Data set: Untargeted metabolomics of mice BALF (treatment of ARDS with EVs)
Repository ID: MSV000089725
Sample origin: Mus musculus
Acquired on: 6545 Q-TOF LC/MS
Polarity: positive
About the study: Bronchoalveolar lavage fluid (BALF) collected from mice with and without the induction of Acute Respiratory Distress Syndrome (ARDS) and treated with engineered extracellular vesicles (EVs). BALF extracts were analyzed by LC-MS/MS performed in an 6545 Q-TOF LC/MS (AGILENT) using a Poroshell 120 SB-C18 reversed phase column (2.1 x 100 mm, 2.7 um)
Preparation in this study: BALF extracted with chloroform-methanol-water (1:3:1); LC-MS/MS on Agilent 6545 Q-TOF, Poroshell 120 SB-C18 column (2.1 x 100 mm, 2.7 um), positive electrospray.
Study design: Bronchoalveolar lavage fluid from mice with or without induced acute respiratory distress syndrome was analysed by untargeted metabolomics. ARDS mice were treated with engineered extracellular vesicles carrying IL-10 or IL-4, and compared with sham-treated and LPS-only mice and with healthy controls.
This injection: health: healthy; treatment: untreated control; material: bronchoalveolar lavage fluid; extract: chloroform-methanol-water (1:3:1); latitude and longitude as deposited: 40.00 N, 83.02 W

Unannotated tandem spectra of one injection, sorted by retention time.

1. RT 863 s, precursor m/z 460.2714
mass/charge	Relative intensity (%)
119.086	100
135.080	23
120.090	12
129.056	10
133.082	6
281.140	5
415.217	5
107.084	4
73.028	4
69.033	3
89.058	3
188.105	3

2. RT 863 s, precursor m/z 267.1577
mass/charge	Relative intensity (%)
267.155	100
105.073	92
203.034	61
188.970	45
219.118	42
218.987	33
117.915	14

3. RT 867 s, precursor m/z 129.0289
mass/charge	Relative intensity (%)
129.030	100
97.005	17
100.931	11
109.024	9
101.011	8
69.030	4
111.972	3
74.952	3
84.959	2
98.052	1
111.115	1

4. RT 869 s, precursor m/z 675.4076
mass/charge	Relative intensity (%)
675.407	100
653.899	5
265.169	5
480.888	5
331.190	5
437.188	5
591.006	4
651.496	4
652.774	3
579.353	3
670.060	3
638.523	3
566.135	2
673.388	2

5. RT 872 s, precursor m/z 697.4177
mass/charge	Relative intensity (%)
697.418	100
664.433	5
692.102	5
397.406	4
665.282	4
681.626	3
688.666	3
250.809	3
688.198	2
548.848	2
692.920	2
681.678	2
673.216	2
254.142	2

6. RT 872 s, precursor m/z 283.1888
mass/charge	Relative intensity (%)
251.161	100
265.179	54
123.079	35
265.118	27
283.191	23
151.108	21
264.911	21
149.099	21
191.956	20
181.091	19
251.959	14
252.158	13
251.118	8
249.089	8

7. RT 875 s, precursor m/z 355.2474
mass/charge	Relative intensity (%)
355.246	100
207.123	14
83.084	8
335.163	8
189.111	7
272.989	6
337.256	6
171.101	5
338.160	4
338.013	3
262.859	3
338.190	2
323.119	2
313.021	2

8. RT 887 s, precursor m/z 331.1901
mass/charge	Relative intensity (%)
331.191	100
67.055	19
147.053	19
149.062	17
58.067	13
89.060	12
259.211	10
101.058	6
218.873	6
184.977	6
177.033	6
131.029	4
239.125	3
81.072	3

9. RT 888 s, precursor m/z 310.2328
mass/charge	Relative intensity (%)
278.209	100
310.235	36
84.960	21
85.028	19
57.068	10
179.110	8
73.066	8
279.146	7
221.113	6
185.048	6
208.102	6
127.111	6
222.125	5
243.134	5

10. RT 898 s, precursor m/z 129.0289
mass/charge	Relative intensity (%)
97.004	100
109.024	20
56.942	17
68.982	15
85.014	14
76.997	12
55.055	11
79.952	5

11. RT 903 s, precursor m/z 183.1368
mass/charge	Relative intensity (%)
57.072	100
107.084	93
90.975	92
183.138	86
132.986	81
118.965	72
165.122	66
85.962	64
120.964	50
130.958	49
97.064	48
95.084	43
126.969	39
146.970	32

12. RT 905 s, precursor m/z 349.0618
mass/charge	Relative intensity (%)
107.046	100
80.947	40
298.735	36
147.117	35
303.935	35
349.066	27
108.052	24
84.959	23
277.019	21
271.138	21
227.058	19
246.240	16
169.031	14
242.288	14

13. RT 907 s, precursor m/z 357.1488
mass/charge	Relative intensity (%)
357.148	100
133.064	16
325.088	16
111.115	7
116.051	6
294.109	6
257.083	6
212.165	5
177.116	5
101.059	5
319.119	5
203.099	5
245.114	4
271.918	4

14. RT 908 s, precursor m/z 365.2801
mass/charge	Relative intensity (%)
365.281	100
307.273	92
126.053	82
262.215	78
240.233	37
151.094	26
332.959	19
333.205	12
223.152	11
301.198	9
60.081	9
308.998	9
159.112	8
347.223	7

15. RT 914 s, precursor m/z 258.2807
mass/charge	Relative intensity (%)
258.282	100
58.066	40
84.959	28
197.028	28
188.900	21
62.059	13
57.069	10
195.068	8
212.198	8
149.130	7
105.067	7
67.051	6
77.028	5
240.266	5

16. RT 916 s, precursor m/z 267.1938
mass/charge	Relative intensity (%)
267.196	100
55.054	6
234.916	5
251.040	4
143.105	4
250.247	2

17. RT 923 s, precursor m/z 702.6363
mass/charge	Relative intensity (%)
333.337	100
332.333	80
334.341	18
89.058	5
240.271	4
59.050	3

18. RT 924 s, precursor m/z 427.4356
mass/charge	Relative intensity (%)
99.064	100
97.047	68
85.103	58
283.282	55
71.084	55
85.048	38
59.032	31
292.077	22
99.118	18
74.047	18
57.071	17
131.055	17
114.014	17
392.708	17

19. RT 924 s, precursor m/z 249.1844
mass/charge	Relative intensity (%)
249.185	100
193.125	85
57.069	32
55.052	22
111.081	15
58.067	11
160.989	8
137.056	8
187.047	7
194.198	6
193.050	4

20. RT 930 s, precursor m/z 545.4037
mass/charge	Relative intensity (%)
545.402	100
323.240	4
541.327	3
478.372	3
538.846	2
432.289	2
164.131	2
389.244	2
259.167	2
357.141	2
542.916	1
466.969	1
348.217	1
498.322	1

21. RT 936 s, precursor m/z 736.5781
mass/charge	Relative intensity (%)
736.578	100
185.079	4
184.072	4
731.700	2
88.092	2
124.997	1
705.414	1
659.312	1
453.473	1
728.966	1
729.426	1
716.885	1

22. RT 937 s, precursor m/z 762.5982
mass/charge	Relative intensity (%)
762.598	100
184.074	9
711.974	5
757.455	3
757.805	2
281.292	2
314.168	1
758.457	1
754.090	1
699.105	1
706.894	1
711.393	1
749.631	1
646.447	1

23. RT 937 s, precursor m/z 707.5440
mass/charge	Relative intensity (%)
707.542	100
184.073	11
73.064	4
185.077	4
684.756	3
304.258	2
702.765	2
531.788	2
675.062	2
446.280	1
546.610	1
434.518	1
411.317	1
557.354	1

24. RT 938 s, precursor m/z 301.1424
mass/charge	Relative intensity (%)
301.145	100
137.132	18
163.145	9
242.166	7
67.053	7
245.082	4
274.043	2

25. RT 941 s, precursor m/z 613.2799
mass/charge	Relative intensity (%)
335.127	100
301.142	19
336.130	10

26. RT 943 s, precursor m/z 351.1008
mass/charge	Relative intensity (%)
316.264	100
303.230	86
287.102	65
93.075	61
287.242	49
304.942	48
103.077	45
129.005	44
99.080	42
136.930	35
109.100	34
318.941	27
319.163	23
217.053	21

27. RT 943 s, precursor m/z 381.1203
mass/charge	Relative intensity (%)
91.055	100
333.051	11
71.083	10
97.100	7
237.014	7
85.100	7
92.058	6
335.160	5
381.116	5
282.182	5
136.933	4
212.214	4
318.213	4
81.069	4

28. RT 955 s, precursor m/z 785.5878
mass/charge	Relative intensity (%)
785.587	100
184.074	11
777.867	6
755.825	5
57.072	3
776.507	3
726.508	3
779.833	2
748.329	2
419.227	2
590.359	2
596.184	2
448.023	2
777.015	1

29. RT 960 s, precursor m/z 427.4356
mass/charge	Relative intensity (%)
427.436	100
395.409	11
339.343	10
298.171	4
177.111	3
365.218	3
396.408	3
395.190	2
391.780	2
412.761	1
71.028	1
418.785	1
297.301	1
363.891	1

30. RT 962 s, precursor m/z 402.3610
mass/charge	Relative intensity (%)
283.265	100
295.195	23
402.364	21
284.267	7
384.365	4
118.039	4
62.988	4
327.216	3
191.039	3

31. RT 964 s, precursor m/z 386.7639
mass/charge	Relative intensity (%)
295.196	100
296.198	14
86.096	12
163.013	9
81.071	6
293.173	5
309.171	4
111.118	4
181.027	4
240.095	4
258.139	3

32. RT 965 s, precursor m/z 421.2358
mass/charge	Relative intensity (%)
421.234	100
321.144	41
146.983	34
322.147	8
203.044	7
221.053	7
86.095	5
389.275	5
104.107	4
263.198	4
116.064	4
97.100	3
109.064	2
140.138	2

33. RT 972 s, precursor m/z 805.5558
mass/charge	Relative intensity (%)
805.554	100
784.122	3
103.073	3
769.545	3
799.821	3
801.468	2
799.179	2
184.079	2
624.512	2
759.631	2
759.550	1
772.808	1
725.583	1
799.511	1

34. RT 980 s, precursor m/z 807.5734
mass/charge	Relative intensity (%)
184.074	100
185.078	22
807.570	11
749.517	4
624.499	3
86.097	3
146.983	3

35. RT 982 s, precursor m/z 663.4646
mass/charge	Relative intensity (%)
551.331	100
495.266	60
607.392	53
608.394	28
552.327	24
439.206	15
89.060	14
57.069	14
151.088	11
59.048	9
496.268	9
117.086	9
178.116	9
67.014	8

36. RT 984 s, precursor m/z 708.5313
mass/charge	Relative intensity (%)
708.526	100
700.453	6
704.434	6
663.452	4
702.441	3
596.807	3
662.172	3
699.308	3
664.454	2
497.268	2
667.414	2
238.165	2
323.184	2
184.071	2

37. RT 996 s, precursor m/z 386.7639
mass/charge	Relative intensity (%)
295.197	100
86.097	30
296.199	22
124.998	6
207.121	5
294.188	5
57.071	5
368.917	4
87.100	4
284.272	4
164.019	4
125.131	4
293.182	4
95.081	3

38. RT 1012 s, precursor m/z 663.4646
mass/charge	Relative intensity (%)
551.330	100
495.268	57
607.393	55
497.384	12
439.200	12
478.325	11
173.125	7
99.115	7
127.111	7
67.016	7
191.126	7
298.905	6
74.095	6
496.263	5

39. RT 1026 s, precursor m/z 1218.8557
mass/charge	Relative intensity (%)
1218.849	100
734.572	31
732.561	3
733.555	3
735.579	2
737.308	1

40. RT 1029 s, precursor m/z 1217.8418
mass/charge	Relative intensity (%)
1217.841	100
733.559	28
732.552	23
734.572	11
1213.460	2
184.073	2
737.082	1
735.276	1
732.884	1
733.703	1

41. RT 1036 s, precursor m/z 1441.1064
mass/charge	Relative intensity (%)
184.074	100
1441.109	90
707.542	27
734.564	23
735.574	23
706.540	21
185.076	9
86.097	6
186.081	4
198.086	4
461.208	3

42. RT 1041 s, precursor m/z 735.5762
mass/charge	Relative intensity (%)
184.074	100
185.079	17
735.573	11

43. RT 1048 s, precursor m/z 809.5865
mass/charge	Relative intensity (%)
809.589	100
124.999	2
184.072	2
778.542	2
777.516	2
704.968	2
402.086	1
777.545	1
777.463	1

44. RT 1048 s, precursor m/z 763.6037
mass/charge	Relative intensity (%)
184.074	100
763.601	16
185.077	16
124.998	4
86.098	4

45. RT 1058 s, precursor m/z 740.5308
mass/charge	Relative intensity (%)
740.531	100
599.501	9
708.392	2
731.530	2
611.915	2
732.554	2
591.812	2
283.268	1
557.470	1
419.258	1
601.787	1
552.500	1
370.381	1
452.277	1

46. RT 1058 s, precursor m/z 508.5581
mass/charge	Relative intensity (%)
508.557	100
327.203	8
392.286	3
485.301	2
464.322	2
491.395	1
133.086	1
477.792	1

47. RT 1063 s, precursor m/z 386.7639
mass/charge	Relative intensity (%)
295.196	100
163.015	8
296.199	8
86.097	7
293.185	6
294.185	3
86.085	3
166.060	3

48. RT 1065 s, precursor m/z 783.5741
mass/charge	Relative intensity (%)
184.074	100
783.574	17
185.075	11
146.982	3
724.498	3

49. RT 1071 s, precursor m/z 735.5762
mass/charge	Relative intensity (%)
184.075	100
185.077	12
735.575	11
184.141	3

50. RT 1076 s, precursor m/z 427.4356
mass/charge	Relative intensity (%)
427.434	100
395.411	21
339.347	16
403.734	3
99.063	3
395.283	3
411.732	3
395.868	3
353.321	2
283.278	2
382.281	2
101.043	1
357.364	1
394.867	1

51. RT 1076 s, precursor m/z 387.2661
mass/charge	Relative intensity (%)
295.195	100
296.199	25
86.097	14
163.017	4

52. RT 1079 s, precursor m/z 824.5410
mass/charge	Relative intensity (%)
824.541	100
821.783	8
814.659	8
821.219	8
766.639	8
811.162	8
821.364	7
756.546	4
778.610	4
820.092	4
455.485	3
820.960	2
814.749	2
766.706	2

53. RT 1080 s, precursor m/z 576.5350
mass/charge	Relative intensity (%)
292.904	100
478.336	91
477.308	70
541.061	61
540.826	57
103.056	56
144.085	54
267.153	51
476.313	49
111.114	49
464.312	44
440.198	44
265.016	43
274.175	42

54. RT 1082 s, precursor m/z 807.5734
mass/charge	Relative intensity (%)
807.569	100
184.073	14
637.211	9
750.766	9
757.717	9
801.681	8
793.113	4
801.832	4
791.670	3
582.734	3
799.036	2
796.518	2
744.748	2
798.390	1

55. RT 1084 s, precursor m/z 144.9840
mass/charge	Relative intensity (%)
84.960	100
125.939	11
114.946	10
136.025	10
88.951	8
84.937	6
116.960	5
112.991	4
101.009	4
112.966	3

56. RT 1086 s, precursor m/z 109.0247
mass/charge	Relative intensity (%)
109.025	100
79.014	23
76.928	13
76.973	6
94.952	6
84.961	5
74.929	5
89.016	4
59.006	3

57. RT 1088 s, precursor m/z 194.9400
mass/charge	Relative intensity (%)
194.937	100
176.926	26
162.992	21
169.980	11
135.090	10
162.971	9
130.964	5
167.070	5
130.908	5
84.966	4
117.141	3
150.141	2
176.970	1
163.992	1

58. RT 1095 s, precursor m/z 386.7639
mass/charge	Relative intensity (%)
295.195	100
86.096	30
296.201	21
293.182	17
294.184	10
304.829	10
266.168	9
357.076	9
281.016	8
125.000	7
336.932	6
125.064	6
321.952	6
343.207	5

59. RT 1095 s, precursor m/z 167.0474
mass/charge	Relative intensity (%)
88.955	100
105.009	76
84.960	73
135.020	54
58.943	50
116.931	34
104.948	31
106.974	24
110.939	22
76.953	20
120.954	17
86.951	17
103.008	14
102.934	13

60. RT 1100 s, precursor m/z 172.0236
mass/charge	Relative intensity (%)
172.024	100
155.036	11
141.989	7
162.987	7
139.952	4
112.049	1
87.951	1
142.844	1
155.082	1

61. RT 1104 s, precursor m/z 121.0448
mass/charge	Relative intensity (%)
88.953	100
88.968	38
121.045	32
93.013	28
91.033	10
90.993	7
75.041	6
92.901	6
102.979	5
92.993	4
72.936	4
75.003	4
76.999	4
104.949	3

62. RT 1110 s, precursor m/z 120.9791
mass/charge	Relative intensity (%)
88.953	100
120.980	27
91.033	13
93.014	11
90.995	8
56.942	7
102.972	7
104.918	6
84.959	3

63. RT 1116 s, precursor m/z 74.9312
mass/charge	Relative intensity (%)
74.932	100
66.001	6
59.482	3
65.978	3

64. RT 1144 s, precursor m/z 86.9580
mass/charge	Relative intensity (%)
68.983	100
86.960	46
77.972	6

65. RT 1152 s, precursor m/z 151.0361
mass/charge	Relative intensity (%)
103.015	100
88.998	33
86.955	26
119.007	24
88.970	18
55.935	11
78.985	11
118.969	10
73.004	10
136.922	10
105.016	9
77.006	8
100.929	8
133.026	7

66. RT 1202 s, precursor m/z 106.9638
mass/charge	Relative intensity (%)
88.953	100
59.008	60
75.003	56
89.017	35
70.978	32
60.986	27
74.931	22
77.016	19
78.995	14
58.968	10
88.980	10
78.984	10
60.949	7
84.959	6

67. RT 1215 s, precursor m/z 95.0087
mass/charge	Relative intensity (%)
95.009	100
76.999	12
92.995	11
76.963	5
76.929	1

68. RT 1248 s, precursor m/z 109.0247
mass/charge	Relative intensity (%)
109.025	100
79.014	29
84.960	14
80.940	7
107.049	6
90.979	5
76.997	4
107.008	4
60.987	4
59.008	3
99.953	2
80.991	1

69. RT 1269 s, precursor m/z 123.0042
mass/charge	Relative intensity (%)
123.004	100
95.008	43
68.984	13
113.971	8
102.971	8
104.966	7
90.979	4
86.954	4
90.902	4
75.003	3
76.994	2
94.955	1

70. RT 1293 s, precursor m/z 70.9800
mass/charge	Relative intensity (%)
71.050	100
70.980	26

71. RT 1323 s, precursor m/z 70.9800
mass/charge	Relative intensity (%)
70.979	100
53.039	94
56.966	68
56.988	5
53.074	4
57.007	4

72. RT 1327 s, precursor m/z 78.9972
mass/charge	Relative intensity (%)
78.997	100
60.987	13
69.987	12
76.997	9
72.971	8
73.003	1
61.025	1

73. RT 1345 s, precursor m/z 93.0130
mass/charge	Relative intensity (%)
93.013	100
75.003	13
74.931	5
90.996	3
83.951	2
91.015	1

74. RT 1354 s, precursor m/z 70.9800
mass/charge	Relative intensity (%)
70.982	100
53.040	16

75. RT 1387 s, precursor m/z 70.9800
mass/charge	Relative intensity (%)
70.981	100
56.966	43
61.965	22
53.036	7

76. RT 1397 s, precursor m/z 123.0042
mass/charge	Relative intensity (%)
123.004	100
95.008	25
104.965	13
90.904	12
107.948	11
105.003	8
78.949	5
84.960	5
86.962	4
76.997	4
58.953	3
115.952	2
94.956	2
86.992	1

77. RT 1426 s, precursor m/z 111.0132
mass/charge	Relative intensity (%)
93.013	100
111.011	83
92.943	25
78.986	11
75.002	11
84.959	11
88.952	10
60.989	9
101.962	7
74.931	5

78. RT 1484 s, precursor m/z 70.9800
mass/charge	Relative intensity (%)
70.980	100
60.938	5
